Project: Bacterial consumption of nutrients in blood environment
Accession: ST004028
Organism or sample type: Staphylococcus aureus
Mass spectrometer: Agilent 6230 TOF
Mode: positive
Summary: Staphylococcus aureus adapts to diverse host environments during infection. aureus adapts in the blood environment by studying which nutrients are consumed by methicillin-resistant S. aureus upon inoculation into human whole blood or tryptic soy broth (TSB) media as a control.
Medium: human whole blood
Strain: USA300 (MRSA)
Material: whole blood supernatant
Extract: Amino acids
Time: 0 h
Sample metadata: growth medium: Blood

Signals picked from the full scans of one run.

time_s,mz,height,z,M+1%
539,365.170,7.9e3,-,-
540,517.313,2.0e4,2,51
540,410.855,1.4e4,-,-
540,458.386,9.2e3,-,-
540,464.342,8.3e3,-,-
541,517.319,1.8e4,2,55
541,559.295,1.3e4,2,52
541,484.822,1.0e4,-,-
541,562.803,8.2e3,-,-
542,484.818,9.6e3,-,-
543,258.909,3.7e4,-,-
543,525.302,3.7e4,2,58
543,72.086,8.5e3,-,-
544,90.097,1.2e4,-,-
544,578.777,9.2e3,-,-
545,494.818,1.3e4,-,-
545,547.367,1.2e4,-,-
545,526.789,7.7e3,-,-
546,368.251,3.0e4,-,-
546,77.084,2.3e4,-,-
546,342.869,2.0e4,-,-
546,426.831,1.5e4,-,-
546,256.180,1.5e4,-,-
546,82.996,1.3e4,-,-
547,409.196,9.5e3,-,-
548,192.919,1.1e4,-,-
548,635.417,8.2e3,-,-
548,662.736,7.7e3,-,-
551,124.928,4.6e4,-,-
551,267.119,1.1e4,-,-
553,429.302,9.7e3,-,-
554,292.130,8.4e3,-,-
555,274.882,4.2e4,-,-
557,358.844,1.9e4,-,-
557,445.302,8.9e3,-,-
557,374.818,8.5e3,-,-
558,241.163,2.3e4,1,21
558,510.791,1.2e4,-,-
558,322.193,8.0e3,-,-
559,206.894,4.6e4,-,-
559,401.131,1.4e4,-,-
559,442.805,1.3e4,-,-
559,158.161,1.0e4,-,-
559,526.774,1.0e4,-,-
559,276.881,9.9e3,-,-
559,591.393,9.9e3,-,-
559,594.750,8.2e3,-,-
561,182.066,3.3e4,-,-
561,397.262,2.8e4,1,25
561,290.857,2.6e4,-,-
561,144.109,1.2e4,-,-
561,208.893,1.1e4,-,-
561,460.316,8.0e3,-,-
562,567.286,1.7e4,2,49
562,517.312,1.3e4,2,43
562,526.785,8.9e3,-,-
562,464.343,7.6e3,-,-
563,525.294,3.6e4,1,39
563,533.782,3.0e4,1,32
563,258.898,2.5e4,-,-
563,290.846,2.3e4,-,-
563,472.322,1.9e4,2,66
563,342.860,1.7e4,-,-
563,510.783,1.1e4,-,-
563,401.266,9.9e3,-,-
563,567.777,9.7e3,-,-
563,321.135,9.2e3,-,-
563,575.267,8.9e3,2,58
563,464.334,8.6e3,-,-
563,559.289,8.4e3,-,-
563,326.885,8.3e3,-,-
564,652.406,3.9e4,1,42
564,472.332,2.1e4,2,53
564,490.222,1.0e4,-,-
564,292.855,8.0e3,-,-
565,163.958,1.2e4,-,-
565,473.338,1.1e4,-,-
565,690.360,1.0e4,-,-
565,575.276,9.2e3,-,-
565,293.176,8.0e3,-,-
566,415.042,2.7e4,-,-
566,241.153,2.3e4,-,-
566,459.308,2.0e4,-,-
566,358.834,1.9e4,-,-
566,82.986,1.5e4,-,-
566,90.087,1.4e4,-,-
566,401.123,1.4e4,-,-
566,284.029,1.1e4,-,-
566,268.058,7.8e3,-,-
567,459.318,1.9e4,-,-
568,141.001,8.6e3,-,-
568,712.380,8.5e3,-,-
569,139.031,3.7e4,-,-
569,179.092,2.1e4,-,-
569,417.040,1.7e4,-,-
569,188.198,1.5e4,-,-
569,442.795,1.4e4,-,-
569,163.948,1.2e4,-,-
569,269.099,9.6e3,-,-
569,140.990,8.7e3,-,-
569,489.315,8.1e3,-,-
570,184.102,4.5e4,-,-
570,503.342,1.5e4,-,-
570,284.040,1.1e4,-,-
570,268.070,8.4e3,-,-
571,365.173,9.5e3,-,-
572,184.091,4.6e4,-,-
572,294.205,2.5e4,-,-
572,516.243,1.8e4,-,-
572,150.124,1.6e4,-,-
572,503.334,1.5e4,-,-
572,418.210,1.4e4,-,-
572,453.213,9.5e3,-,-
572,141.026,8.1e3,-,-
573,417.047,1.8e4,-,-
573,418.222,1.3e4,-,-
573,401.276,1.1e4,-,-
574,140.035,4.7e4,-,-
574,233.088,1.6e4,-,-
574,453.216,1.0e4,-,-
575,123.009,3.5e4,-,-
575,174.934,2.0e4,-,-
575,233.077,1.7e4,-,-
575,426.821,1.5e4,-,-
575,262.178,1.4e4,-,-
575,277.105,1.2e4,-,-
575,276.870,9.8e3,-,-
575,445.291,8.1e3,-,-
576,123.018,3.5e4,-,-
576,182.145,9.3e3,-,-
576,295.219,8.3e3,-,-
578,189.049,4.7e4,-,-
578,90.972,3.2e4,-,-
578,400.123,3.0e4,-,-
578,194.116,2.3e4,-,-
578,144.978,2.2e4,-,-
578,473.103,1.8e4,-,-
578,87.051,1.3e4,-,-
578,83.056,1.3e4,-,-
578,108.944,1.1e4,-,-
578,112.891,1.1e4,-,-
578,494.809,9.5e3,-,-
578,55.026,9.4e3,-,-
578,158.149,9.0e3,-,-
578,108.037,8.4e3,-,-
578,365.162,8.2e3,-,-
578,120.103,8.2e3,-,-
578,358.979,7.8e3,-,-
580,189.060,4.7e4,-,-
580,473.109,1.7e4,-,-
580,277.116,1.3e4,-,-
580,141.037,8.9e3,-,-
580,385.290,8.0e3,-,-
582,139.042,3.7e4,-,-
582,415.051,2.7e4,-,-
582,405.118,1.4e4,-,-
582,244.143,1.2e4,-,-
583,131.121,3.1e4,-,-
583,311.137,1.1e4,-,-
583,113.004,1.0e4,-,-
583,266.163,8.0e3,-,-
584,127.021,1.4e4,-,-
584,236.134,1.2e4,-,-
586,112.900,1.3e4,-,-
586,458.390,7.9e3,-,-
587,357.248,7.9e3,-,-
589,553.374,3.7e4,-,-
589,400.131,2.9e4,-,-
589,497.264,1.1e4,1,38
589,424.294,9.0e3,-,-
589,322.196,7.7e3,-,-
590,147.119,2.0e4,-,-
590,422.311,1.4e4,-,-
591,147.108,2.1e4,-,-
592,399.297,2.0e4,-,-
592,155.132,1.0e4,-,-
592,825.220,8.9e3,-,-
592,505.193,8.9e3,-,-
592,292.130,7.9e3,-,-
596,61.051,8.3e3,-,-
597,125.071,7.8e3,-,-
599,267.118,2.5e4,1,16
599,321.146,1.3e4,-,-
599,561.238,1.1e4,-,-
599,482.309,1.0e4,-,-
602,435.207,1.2e4,-,-
602,508.258,8.7e3,-,-
605,137.077,1.7e4,-,-
605,230.170,1.3e4,-,-
605,243.035,1.1e4,-,-
605,578.391,8.2e3,-,-
606,295.217,9.0e3,-,-
608,615.285,1.2e4,1,35
608,680.479,1.0e4,1,55
610,258.153,2.1e4,-,-
610,147.102,1.9e4,-,-
610,228.158,9.2e3,-,-
612,207.211,1.2e4,-,-
612,430.256,1.1e4,-,-
612,394.252,8.8e3,-,-
612,322.193,8.1e3,-,-
614,380.343,8.4e3,-,-
615,84.914,9.5e3,-,-
616,61.048,1.2e4,-,-
620,385.296,9.1e3,-,-
620,487.363,8.3e3,-,-
621,355.286,9.0e3,-,-
622,125.067,1.0e4,-,-
622,165.115,9.5e3,-,-
624,485.267,1.2e4,-,-
626,241.160,1.9e4,-,-
626,322.197,8.2e3,-,-
627,263.021,1.1e4,-,-
627,482.409,8.7e3,-,-
627,355.281,8.3e3,-,-
627,520.347,8.2e3,-,-
628,300.975,1.4e4,-,-
628,378.199,8.7e3,-,-
628,278.993,8.6e3,-,-
628,322.957,7.7e3,-,-
629,285.003,9.3e3,-,-
629,209.109,8.9e3,-,-
630,399.311,2.1e4,-,-
630,429.314,1.1e4,-,-
630,214.135,1.0e4,-,-
631,61.052,1.2e4,-,-
632,162.149,8.7e3,-,-
633,497.261,8.2e3,-,-
633,96.924,8.0e3,-,-
634,116.119,2.4e4,-,-
635,1079.607,8.7e3,1,58
637,278.219,1.8e4,-,-
641,229.134,9.3e3,-,-
642,315.150,2.3e4,-,-
642,214.059,1.4e4,-,-
642,111.050,1.4e4,-,-
642,491.223,1.3e4,-,-
642,266.158,8.1e3,-,-
643,427.103,1.1e4,-,-
644,144.986,3.5e4,-,-
644,225.103,7.9e3,-,-
646,106.081,4.9e4,-,-
646,277.142,1.8e4,-,-
646,304.088,1.3e4,-,-
646,172.192,7.7e3,-,-
647,146.984,1.6e4,-,-
647,293.176,8.2e3,-,-
648,630.327,9.8e3,1,49
649,516.249,2.2e4,-,-
649,261.140,1.2e4,-,-
649,266.161,1.0e4,-,-
649,311.137,8.7e3,-,-
650,255.055,2.6e4,-,-
650,155.129,1.1e4,-,-
650,355.276,9.1e3,-,-
650,224.087,8.5e3,-,-
651,422.308,1.1e4,-,-
651,243.147,8.8e3,-,-
651,264.119,8.4e3,-,-
652,596.402,2.5e4,2,65
652,165.110,1.2e4,-,-
652,210.116,8.0e3,-,-
652,185.072,7.8e3,-,-
652,215.131,7.8e3,-,-
653,271.185,3.3e4,-,-
653,265.180,1.6e4,-,-
653,604.390,1.1e4,2,68
653,182.130,1.0e4,-,-
653,429.307,8.9e3,-,-
654,125.068,1.3e4,-,-
654,588.416,1.3e4,2,77
654,82.995,1.1e4,-,-
654,166.101,8.7e3,-,-
656,137.075,2.4e4,-,-
656,277.145,2.3e4,-,-
656,261.138,1.2e4,-,-
656,282.286,1.0e4,-,-
657,149.025,3.6e4,-,-
657,158.971,1.7e4,-,-
658,290.072,1.2e4,-,-
659,285.171,1.1e4,-,-
661,838.441,1.2e4,1,47
661,201.052,9.1e3,-,-
662,582.330,3.0e4,1,39
662,242.931,2.2e4,-,-
663,604.316,9.5e3,-,-
663,229.131,8.3e3,-,-
664,103.095,1.1e4,-,-
664,242.080,8.3e3,-,-
665,304.086,1.7e4,-,-
667,143.121,2.8e4,-,-
669,348.085,1.7e4,-,-
669,281.105,1.1e4,-,-
669,364.059,1.1e4,-,-
670,321.204,4.1e4,-,-
670,322.198,1.2e4,-,-
670,416.066,9.0e3,-,-
671,58.067,4.8e4,-,-
672,763.917,1.3e4,2,92
673,582.330,3.7e4,1,33
673,752.925,9.5e3,2,106
674,298.059,3.8e4,-,-
674,604.312,1.2e4,1,37
675,103.130,1.5e4,-,-
675,520.344,8.4e3,-,-
676,116.115,2.8e4,-,-
676,310.919,1.4e4,-,-
677,243.137,1.1e4,-,-
677,378.906,1.0e4,-,-
677,446.893,7.7e3,-,-
678,305.165,7.7e3,-,-
679,95.065,2.6e4,-,-
679,247.170,2.4e4,1,19
679,153.112,1.1e4,-,-
680,631.283,9.0e3,-,-
680,157.082,8.4e3,-,-
680,272.190,7.8e3,-,-
681,553.174,4.4e4,-,-
681,364.060,4.1e4,-,-
681,230.190,3.3e4,-,-
681,605.186,2.1e4,-,-
681,416.071,1.8e4,-,-
681,432.046,1.3e4,-,-
681,317.166,1.3e4,-,-
681,484.061,7.9e3,-,-
682,281.105,3.9e4,-,-
682,319.163,7.7e3,-,-
682,380.033,7.6e3,-,-
684,293.172,1.1e4,-,-
684,170.129,9.6e3,-,-
685,165.106,1.6e4,-,-
685,135.107,1.4e4,-,-
685,131.061,1.0e4,-,-
686,277.163,8.9e3,-,-
687,147.100,4.4e4,-,-
687,269.107,2.7e4,-,-
687,265.178,1.8e4,-,-
687,207.066,1.8e4,-,-
688,149.021,4.6e4,-,-
688,189.057,3.3e4,-,-
688,158.967,2.3e4,-,-
688,110.061,2.2e4,-,-
688,207.068,1.9e4,-,-
688,226.957,1.7e4,-,-
688,162.150,1.3e4,-,-
688,137.110,1.3e4,-,-
688,166.106,1.1e4,-,-
688,273.170,9.0e3,-,-
688,195.127,8.6e3,-,-
689,108.081,2.6e4,-,-
689,73.073,2.4e4,-,-
689,182.139,2.4e4,-,-
689,142.116,1.7e4,-,-
689,199.996,1.5e4,-,-
689,243.137,1.2e4,-,-
689,277.158,9.3e3,-,-
689,143.004,8.8e3,-,-
689,80.950,7.8e3,-,-
690,109.078,3.3e4,-,-
690,87.056,3.2e4,-,-
690,69.046,3.0e4,-,-
690,169.089,2.4e4,-,-
690,188.206,2.1e4,-,-
690,143.152,1.7e4,-,-
690,355.278,1.3e4,-,-
690,327.137,1.0e4,-,-
690,294.946,8.4e3,-,-
691,148.078,2.5e4,-,-
691,86.061,1.2e4,-,-
691,196.100,7.7e3,-,-
692,148.075,2.6e4,-,-
692,310.209,1.3e4,-,-
692,295.213,1.2e4,-,-
692,267.120,9.9e3,-,-
692,177.145,9.6e3,-,-
693,131.058,1.1e4,-,-
693,365.179,9.0e3,-,-
693,198.124,8.1e3,-,-
693,285.112,8.0e3,-,-
694,61.045,2.6e4,-,-
694,153.103,8.9e3,-,-
695,230.185,4.5e4,-,-
695,216.018,3.6e4,-,-
695,377.097,1.7e4,-,-
695,259.143,1.7e4,-,-
695,311.144,1.4e4,-,-
695,166.101,1.3e4,-,-
695,273.167,1.3e4,-,-
695,393.076,1.2e4,-,-
695,336.021,1.1e4,-,-
695,369.240,8.2e3,-,-
695,151.086,8.1e3,-,-
695,429.318,7.7e3,-,-
696,200.043,4.4e4,-,-
696,268.033,1.2e4,-,-
696,236.114,9.1e3,-,-
696,284.006,8.3e3,-,-
696,193.103,8.2e3,-,-
696,505.194,8.2e3,-,-
696,279.157,8.1e3,-,-
